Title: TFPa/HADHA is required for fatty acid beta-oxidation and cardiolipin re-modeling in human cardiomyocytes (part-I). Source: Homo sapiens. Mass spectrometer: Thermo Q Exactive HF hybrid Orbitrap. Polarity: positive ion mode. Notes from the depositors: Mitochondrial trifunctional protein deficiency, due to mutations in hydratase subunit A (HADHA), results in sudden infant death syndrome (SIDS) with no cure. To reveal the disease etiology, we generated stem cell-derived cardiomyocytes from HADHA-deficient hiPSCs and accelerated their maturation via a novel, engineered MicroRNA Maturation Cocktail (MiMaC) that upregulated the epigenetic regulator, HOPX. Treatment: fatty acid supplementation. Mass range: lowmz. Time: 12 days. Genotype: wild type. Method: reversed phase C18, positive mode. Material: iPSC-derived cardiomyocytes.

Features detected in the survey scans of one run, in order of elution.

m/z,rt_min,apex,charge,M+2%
279.1736,6.86,1.9e5,-,-
432.2379,6.86,1.8e5,-,-
353.2518,6.87,1.9e5,-,-
214.0344,6.87,1.8e5,-,-
196.1808,6.87,1.5e5,-,-
237.0769,6.87,1.3e5,-,-
130.1534,6.88,1.9e5,-,-
135.0838,6.89,5.2e5,-,-
600.5690,6.89,2.3e5,-,-
190.0500,6.89,1.6e5,-,-
801.6856,6.90,8.2e5,1,18
578.5871,6.90,7.5e5,1,-
665.6917,6.90,1.6e5,-,-
823.6658,6.90,1.3e5,-,-
733.7178,6.91,1.3e5,-,-
186.0544,6.92,1.9e5,-,-
646.6134,6.92,1.4e6,1,12
415.2115,6.92,1.5e5,-,-
668.5953,6.93,1.5e6,1,9
628.6025,6.93,3.3e5,1,-
642.5795,6.93,3.1e5,-,-
669.5441,6.93,2.4e5,-,-
664.5868,6.93,2.1e5,-,-
621.6009,6.93,1.8e5,-,-
214.0310,6.94,1.7e5,-,-
132.1383,6.95,6.4e5,-,-
135.0838,6.95,4.6e5,-,-
620.5978,6.95,2.6e5,-,-
149.0303,6.95,1.6e5,-,-
643.5817,6.95,1.5e5,-,-
196.1803,6.96,1.6e5,-,-
214.1490,6.96,1.4e5,-,-
214.1053,6.97,3.9e5,-,-
256.8207,6.97,2.3e5,-,-
239.2247,6.97,1.9e5,-,-
217.9665,6.97,1.5e5,-,-
214.0991,6.98,8.2e5,-,-
214.9544,6.98,1.5e5,-,-
314.7794,6.98,1.3e5,-,-
214.0346,6.98,1.5e5,-,-
213.2323,6.98,1.4e5,-,-
196.8652,6.98,1.3e5,-,-
206.8939,6.99,1.9e5,-,-
579.2928,7.00,4.3e5,1,-
691.4183,7.00,2.6e5,-,-
254.8238,7.00,1.9e5,-,-
196.1592,7.00,1.8e5,-,-
278.8935,7.00,1.5e5,-,-
303.1470,7.01,2.6e5,-,-
342.1678,7.01,2.2e5,-,-
429.2403,7.01,2.1e5,-,-
164.9300,7.01,1.4e5,-,-
164.9205,7.01,2.2e5,-,-
190.0500,7.01,1.4e5,-,-
210.3121,7.01,1.4e5,-,-
277.9105,7.01,1.3e5,-,-
279.1736,7.02,1.9e5,-,-
130.1534,7.04,1.9e5,-,-
186.0544,7.04,1.7e5,-,-
605.5117,7.05,2.3e5,-,-
149.0164,7.05,1.8e5,-,-
196.1592,7.05,1.7e5,-,-
213.1910,7.06,2.2e5,-,-
227.2063,7.06,2.0e5,-,-
198.8623,7.06,1.4e5,-,-
651.5324,7.07,2.3e5,1,-
646.5770,7.07,1.7e5,-,-
878.6984,7.07,1.3e5,1,-
130.1617,7.07,3.7e5,-,-
214.1456,7.07,1.7e5,-,-
210.3142,7.08,1.5e5,-,-
669.5431,7.09,1.1e6,1,-
664.5876,7.09,8.1e5,1,12
217.9686,7.09,1.5e5,-,-
208.8911,7.09,1.4e5,-,-
537.3949,7.10,2.2e5,-,-
415.2726,7.10,1.3e5,-,-
130.1645,7.10,2.0e5,-,-
593.5977,7.10,1.8e5,-,-
130.1531,7.10,1.6e5,-,-
758.6056,7.11,5.0e5,1,-
522.4432,7.11,2.5e5,1,-
342.1678,7.11,1.9e5,-,-
751.5617,7.11,1.8e5,-,-
802.5693,7.12,1.5e5,-,-
214.1017,7.13,1.0e6,-,-
780.5878,7.13,2.2e5,1,-
196.1801,7.13,1.8e5,-,-
666.6388,7.13,1.4e5,1,-
214.1087,7.14,2.6e5,-,-
214.0313,7.15,1.8e5,-,-
214.1449,7.15,1.7e5,-,-
149.0176,7.16,1.9e5,-,-
432.2379,7.16,1.8e5,-,-
130.1534,7.16,1.8e5,-,-
144.1383,7.16,1.5e5,-,-
301.1945,7.16,1.4e5,-,-
214.0665,7.17,1.9e5,-,-
842.7187,7.17,2.3e5,-,-
549.4625,7.17,1.5e5,-,-
214.0338,7.18,1.7e5,-,-
217.9671,7.18,1.5e5,-,-
214.1006,7.19,7.8e5,-,-
214.9527,7.19,1.6e5,-,-
841.7163,7.20,3.5e5,-,-
548.4589,7.20,3.4e5,-,-
653.5482,7.20,2.2e5,-,-
844.6797,7.20,1.6e5,-,-
213.2310,7.20,1.6e5,-,-
196.1446,7.20,1.3e5,-,-
953.5981,7.21,1.5e5,-,-
895.6407,7.22,5.1e5,1,34
435.3217,7.22,3.2e5,-,-
838.1834,7.22,2.8e5,-,-
905.6700,7.22,1.5e5,1,-
210.0842,7.22,1.4e5,-,-
866.6610,7.22,1.3e5,2,-
198.1767,7.23,2.5e5,-,-
690.6034,7.26,5.5e5,1,22
870.6940,7.26,1.7e5,1,-
695.5589,7.26,9.3e5,1,17
669.5430,7.26,6.6e5,1,-
664.5873,7.26,5.1e5,1,-
279.1448,7.26,2.4e5,-,-
130.1532,7.26,1.8e5,-,-
318.1183,7.26,1.5e5,-,-
651.5323,7.26,1.4e5,-,-
130.1612,7.27,4.6e5,-,-
301.1944,7.27,1.5e5,-,-
342.1677,7.28,1.8e5,-,-
190.0499,7.28,1.3e5,-,-
279.1735,7.29,2.6e5,-,-
254.8238,7.29,1.6e5,-,-
278.8935,7.29,1.3e5,-,-
210.3158,7.30,1.4e5,-,-
217.9669,7.30,1.4e5,-,-
214.1484,7.30,1.4e5,-,-
135.0838,7.31,5.6e5,-,-
256.8206,7.31,1.9e5,-,-
214.9539,7.31,1.8e5,-,-
577.5167,7.32,1.8e5,-,-
214.1120,7.32,1.5e5,-,-
130.1533,7.33,1.8e5,-,-
751.5613,7.33,1.4e5,-,-
132.1383,7.34,7.0e5,-,-
125.1074,7.34,4.5e5,-,-
663.4535,7.34,2.6e5,-,-
897.6784,7.35,4.0e5,1,-
1009.8033,7.35,2.3e5,1,-
680.4842,7.35,2.1e5,-,-
576.5347,7.36,1.9e5,-,-
737.4418,7.36,1.8e5,-,-
832.2399,7.36,1.8e5,1,79
313.2735,7.37,1.0e6,1,-
230.1402,7.37,3.7e5,-,-
493.4082,7.37,2.9e5,-,-
153.6400,7.37,1.9e5,-,-
154.8828,7.37,1.8e5,-,-
144.8809,7.37,1.5e5,-,-
153.6438,7.37,1.3e5,-,-
642.6056,7.38,1.4e6,1,13
698.6658,7.38,1.2e6,1,14
635.5010,7.38,1.2e6,1,17
341.3049,7.38,9.8e5,1,-
641.5847,7.38,9.1e5,-,-
154.8788,7.38,2.7e5,-,-
655.5979,7.38,2.6e5,-,-
735.4440,7.38,2.5e5,-,-
656.6211,7.38,2.5e5,1,-
480.3951,7.38,1.4e5,-,-
677.4860,7.38,1.2e6,1,31
684.6502,7.38,1.0e6,1,-
597.5452,7.38,1.0e6,1,-
687.5151,7.38,5.6e5,1,-
670.6343,7.38,5.1e5,1,-
532.4392,7.38,2.4e5,-,-
419.3155,7.38,2.1e5,-,-
149.0303,7.38,1.8e5,-,-
681.4940,7.38,1.4e5,-,-
899.6842,7.38,1.4e5,-,-
664.4571,7.38,1.3e5,-,-
297.2898,7.38,1.3e5,-,-
129.1023,7.39,7.4e5,1,-
247.1666,7.39,2.2e5,-,-
704.5047,7.39,1.8e5,-,-
721.5956,7.40,4.0e5,1,-
124.0870,7.40,3.9e5,-,-
190.0499,7.40,1.8e5,-,-
795.3993,7.40,1.8e5,-,-
214.9512,7.41,1.6e5,-,-
213.2332,7.41,1.4e5,-,-
213.2291,7.42,2.0e5,-,-
214.9552,7.42,2.0e5,-,-
640.5875,7.43,9.4e5,-,-
149.0161,7.43,2.0e5,-,-
210.3147,7.43,1.5e5,-,-
450.3578,7.43,1.4e5,-,-
645.5432,7.44,1.3e6,1,12
214.0740,7.44,4.7e5,-,-
124.0870,7.44,3.8e5,-,-
